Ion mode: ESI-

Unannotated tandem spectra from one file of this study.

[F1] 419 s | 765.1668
202.079 13
599.123 13
765.166 100

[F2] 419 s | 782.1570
202.079 30
782.156 100

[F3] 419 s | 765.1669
202.079 14
599.124 11
765.167 100

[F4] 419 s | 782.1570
199.171 17
202.079 49
241.012 16
283.264 22
782.159 100

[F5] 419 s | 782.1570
199.170 44
202.079 51
241.012 35
283.264 52
782.161 100

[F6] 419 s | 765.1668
202.079 100
379.055 29
419.067 26
539.105 26
559.112 30
579.117 43
599.125 44
619.131 25

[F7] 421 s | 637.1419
202.079 65
637.144 100

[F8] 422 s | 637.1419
299.259 17
637.142 100

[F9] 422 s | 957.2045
957.205 100

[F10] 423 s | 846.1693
202.079 24
846.169 100

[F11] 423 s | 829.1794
829.180 100

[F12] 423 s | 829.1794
96.960 100
202.079 52

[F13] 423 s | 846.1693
88.988 26
846.169 100

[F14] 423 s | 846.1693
88.988 54
846.169 100

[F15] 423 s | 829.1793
96.960 3
202.079 11
463.074 3
503.088 3
523.092 3
543.100 3
583.111 4
603.119 4
623.123 5
643.131 8
663.136 11
683.142 6
809.174 7
829.179 100

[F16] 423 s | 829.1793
96.960 30
829.179 100

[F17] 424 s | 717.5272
716.524 100
717.527 42

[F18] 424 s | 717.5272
140.012 2
202.079 14
203.082 2
253.218 3
254.221 2
255.233 13
256.237 8
281.249 34
282.252 27
717.528 100

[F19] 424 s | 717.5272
202.079 10
253.217 3
255.233 12
256.236 8
281.248 31
282.252 26
717.527 100

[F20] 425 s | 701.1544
202.079 21
701.154 100

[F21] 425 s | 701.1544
202.079 26
701.154 100

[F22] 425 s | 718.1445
202.079 39
203.082 7
253.217 9
254.221 7
255.233 40
256.236 27
281.249 100
282.252 87
283.255 10
718.145 18

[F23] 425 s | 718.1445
140.012 6
202.079 20
253.218 12
254.221 8
255.233 38
256.237 28
281.249 100
282.252 91
283.257 11

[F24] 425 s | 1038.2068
1038.208 100

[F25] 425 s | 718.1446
202.079 47
718.144 100

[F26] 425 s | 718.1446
202.079 70
718.144 100

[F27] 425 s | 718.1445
78.959 29
202.079 42
253.218 19
255.233 49
256.236 37
281.249 100
282.252 87

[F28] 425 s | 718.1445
78.959 27
202.079 33
255.233 46
256.236 29
281.249 100
282.252 90

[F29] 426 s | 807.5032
807.503 100

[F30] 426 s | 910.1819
202.079 13
910.182 100

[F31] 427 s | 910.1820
202.079 12
910.182 100

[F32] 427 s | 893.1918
202.079 8
687.136 8
707.142 12
727.147 9
893.191 100

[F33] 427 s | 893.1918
707.142 15
893.192 100

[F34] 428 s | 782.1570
782.494 100

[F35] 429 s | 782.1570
199.170 24
202.079 58
241.012 19
283.264 32
782.159 100

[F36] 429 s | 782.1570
199.170 62
202.079 73
241.012 52
283.264 80
782.164 100

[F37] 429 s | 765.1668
202.079 16
765.166 100

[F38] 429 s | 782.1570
202.079 50
782.157 100

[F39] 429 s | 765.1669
85.020 5
202.079 14
599.124 4
619.129 5
745.161 6
765.167 100

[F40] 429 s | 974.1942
782.157 100
783.160 26
974.194 49

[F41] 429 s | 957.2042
765.167 100
766.170 28
767.173 3
957.204 43

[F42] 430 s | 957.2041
771.155 11
957.204 100

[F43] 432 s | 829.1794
96.960 100
202.079 81

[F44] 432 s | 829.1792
202.079 13
603.117 4
663.137 5
683.143 4
809.173 5
829.179 100

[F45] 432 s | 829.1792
202.079 16
829.179 100

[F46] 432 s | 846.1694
88.988 12
202.079 23
846.169 100

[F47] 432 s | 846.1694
88.988 54
846.169 100

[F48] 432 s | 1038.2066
1038.206 100

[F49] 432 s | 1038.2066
1038.207 100

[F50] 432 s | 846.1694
202.079 25
846.168 100

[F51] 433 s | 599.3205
599.321 100
